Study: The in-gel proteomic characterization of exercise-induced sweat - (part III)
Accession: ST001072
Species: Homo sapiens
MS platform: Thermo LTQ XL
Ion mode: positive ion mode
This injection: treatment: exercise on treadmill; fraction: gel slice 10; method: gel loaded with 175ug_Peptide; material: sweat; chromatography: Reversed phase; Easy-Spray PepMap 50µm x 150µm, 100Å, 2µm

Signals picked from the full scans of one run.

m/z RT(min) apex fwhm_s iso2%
393.059 23.58 3.9e3 160 -
377.944 23.58 3.8e3 133 -
518.943 23.73 6.4e3 108 -
517.934 23.73 6.2e3 108 -
457.984 23.73 5.8e3 150 -
500.975 23.73 5.6e3 169 -
468.003 23.73 3.4e3 63 -
1073.560 23.88 9.6e3 45 -
516.965 23.88 8.4e3 117 -
461.002 23.88 8.1e3 117 -
496.960 23.88 7.3e3 151 -
469.976 23.88 6.8e3 115 -
594.981 23.88 5.8e3 106 -
626.918 23.88 5.7e3 90 -
384.126 23.88 5.0e3 126 -
435.075 23.88 3.6e3 36 -
461.011 23.88 3.2e3 79 -
522.002 23.88 3.0e3 115 -
466.938 23.88 2.5e3 90 -
1176.409 23.88 2.3e3 45 -
473.971 24.03 9.6e3 124 -
556.974 24.03 6.8e3 142 -
572.999 24.03 6.6e3 177 -
495.952 24.03 6.4e3 169 -
583.357 24.03 5.7e3 115 -
498.936 24.03 4.8e3 133 -
443.057 24.03 3.8e3 106 -
610.946 24.18 6.8e3 99 -
468.995 24.18 5.6e3 133 -
553.911 24.18 4.1e3 90 -
828.166 24.18 3.7e3 70 -
524.952 24.18 3.6e3 134 -
403.049 24.18 3.1e3 72 -
465.010 24.18 2.8e3 124 -
352.005 24.18 2.6e3 106 -
465.205 24.32 7.9e3 79 -
485.983 24.32 7.4e3 194 -
494.983 24.32 6.3e3 115 -
625.255 24.32 6.0e3 88 -
476.973 24.32 4.0e3 126 -
603.915 24.32 3.8e3 115 -
437.054 24.32 3.7e3 117 -
427.007 24.32 3.5e3 151 -
443.934 24.32 3.1e3 88 -
550.899 24.32 2.7e3 97 -
545.055 24.32 2.5e3 63 -
1134.463 24.47 8.0e3 54 -
479.966 24.47 7.4e3 194 -
447.013 24.47 6.7e3 142 -
501.000 24.47 5.9e3 115 -
475.982 24.47 5.2e3 115 -
554.920 24.47 4.9e3 97 -
460.010 24.47 4.5e3 142 -
591.095 24.47 4.3e3 96 -
704.420 24.47 4.1e3 45 -
489.959 24.47 4.1e3 81 -
757.004 24.47 3.9e3 88 -
379.968 24.47 3.9e3 97 -
385.005 24.47 3.8e3 124 -
496.979 24.47 3.6e3 72 -
536.944 24.47 3.3e3 70 -
504.967 24.47 3.2e3 52 -
371.991 24.47 3.2e3 79 -
606.089 24.47 2.8e3 99 -
384.012 24.47 2.3e3 45 -
395.940 24.62 8.3e3 150 -
425.990 24.62 8.1e3 123 -
425.958 24.62 5.6e3 150 -
710.135 24.62 5.0e3 151 -
441.960 24.62 3.8e3 45 -
671.010 24.62 3.1e3 36 -
502.996 24.62 2.6e3 97 -
447.972 24.77 7.5e3 158 -
815.107 24.77 6.4e3 159 -
480.988 24.77 4.9e3 179 -
464.976 24.77 4.7e3 160 -
374.948 24.77 3.5e3 44 -
461.961 24.77 3.5e3 142 -
491.959 24.77 3.4e3 106 -
525.899 24.77 2.9e3 115 -
595.243 24.77 2.5e3 54 -
489.921 24.77 2.3e3 81 -
682.841 24.77 2.1e3 79 -
443.029 24.92 8.1e3 70 -
372.951 24.92 6.8e3 132 -
670.390 24.92 5.9e3 61 -
509.925 24.92 5.1e3 88 -
443.995 24.92 4.4e3 124 -
397.937 24.92 3.5e3 52 -
473.091 25.05 8.8e3 114 -
357.986 25.05 5.3e3 61 -
457.927 25.05 5.1e3 159 -
489.960 25.05 4.4e3 61 -
571.977 25.05 3.8e3 106 -
649.029 25.05 3.6e3 105 -
709.143 25.20 7.3e3 141 -
629.022 25.20 4.9e3 88 -
907.433 25.34 9.0e3 44 -
355.234 25.34 8.7e3 53 -
682.389 25.34 8.6e3 35 -
458.261 25.34 8.3e3 35 -
933.136 25.34 7.1e3 105 -
962.459 25.34 7.0e3 70 -
824.499 25.34 6.9e3 35 -
553.346 25.34 6.8e3 88 -
906.425 25.34 6.6e3 70 -
473.956 25.34 6.0e3 105 -
746.388 25.34 5.9e3 70 -
371.229 25.34 5.1e3 61 -
762.409 25.34 5.1e3 44 -
369.061 25.34 4.4e3 123 -
471.036 25.49 9.4e3 233 -
814.113 25.49 8.6e3 114 -
602.077 25.49 8.2e3 186 -
903.158 25.49 7.8e3 89 -
545.109 25.49 7.7e3 132 -
851.395 25.49 7.1e3 44 -
363.102 25.49 6.5e3 141 -
934.377 25.49 6.2e3 35 -
467.978 25.49 6.1e3 194 -
454.266 25.49 5.1e3 79 -
675.356 25.49 5.1e3 114 -
395.240 25.49 5.1e3 53 -
412.219 25.49 4.4e3 53 -
684.124 25.63 9.2e3 106 -
680.091 25.63 9.2e3 141 -
569.282 25.63 8.9e3 44 -
493.277 25.63 7.2e3 44 -
422.240 25.63 6.7e3 114 -
599.246 25.63 6.7e3 89 -
585.250 25.63 6.6e3 53 -
1009.462 25.63 6.2e3 44 -
396.224 25.63 5.4e3 80 -
379.198 25.63 5.4e3 53 -
501.232 25.63 4.9e3 89 -
383.229 25.63 4.9e3 79 -
560.066 25.78 9.4e3 114 -
898.431 25.78 7.2e3 44 -
513.083 25.78 5.8e3 222 -
367.997 25.78 5.5e3 115 -
702.136 25.78 4.6e3 141 -
677.091 25.78 4.2e3 141 -
365.999 25.78 3.8e3 106 -
814.094 25.93 5.9e3 62 -
1008.130 25.93 4.5e3 44 -
592.991 26.07 3.9e3 202 -
545.042 26.37 3.8e3 116 -
795.100 26.52 4.5e3 80 -
543.044 26.52 4.4e3 108 -
389.240 26.67 3.9e3 81 -
366.140 26.67 2.6e3 54 -
611.003 26.82 6.2e3 132 -
611.033 26.82 3.6e3 99 -
597.014 26.97 6.2e3 130 -
575.052 26.97 3.1e3 128 -
722.101 27.12 7.1e3 204 -
770.037 27.12 4.9e3 81 -
590.093 27.12 4.6e3 123 -
485.051 27.12 3.7e3 107 -
647.949 27.12 2.7e3 72 -
617.020 27.27 1.9e3 108 -
599.029 27.27 1.9e3 90 -
377.064 27.42 6.7e3 176 -
626.975 27.42 5.8e3 134 -
618.996 27.42 4.3e3 126 -
768.040 27.42 4.2e3 81 -
640.978 27.42 3.1e3 104 -
620.050 27.42 2.9e3 108 -
430.088 27.42 2.6e3 90 -
475.013 27.57 5.7e3 108 -
634.961 27.57 4.6e3 114 -
529.078 27.57 4.0e3 169 -
409.209 27.72 9.6e3 27 -
441.062 27.72 6.5e3 160 -
1129.591 27.72 5.5e3 63 -
383.230 27.72 5.0e3 36 -
797.461 27.72 4.6e3 45 -
508.277 27.72 3.4e3 60 -
511.067 27.87 7.6e3 202 -
1067.622 27.87 7.3e3 27 -
381.214 27.87 2.4e3 45 -
648.957 27.87 2.1e3 78 -
690.368 28.02 4.0e3 49 -
663.914 28.02 2.4e3 45 -
1126.160 28.16 8.8e3 42 37
471.075 28.16 8.5e3 51 -
458.041 28.16 7.8e3 181 -
660.357 28.16 6.8e3 75 -
718.399 28.16 6.6e3 27 -
361.026 28.16 3.1e3 123 -
377.113 28.32 7.0e3 33 -
1169.366 28.32 4.4e3 35 -
682.109 28.32 2.7e3 61 -
917.141 28.47 6.7e3 33 -
688.114 28.47 4.9e3 56 -
408.052 28.47 3.2e3 99 -
378.041 28.47 2.7e3 111 -
566.210 28.57 2.7e3 58 -
414.069 28.57 2.5e3 99 -
883.873 28.68 6.5e3 14 -
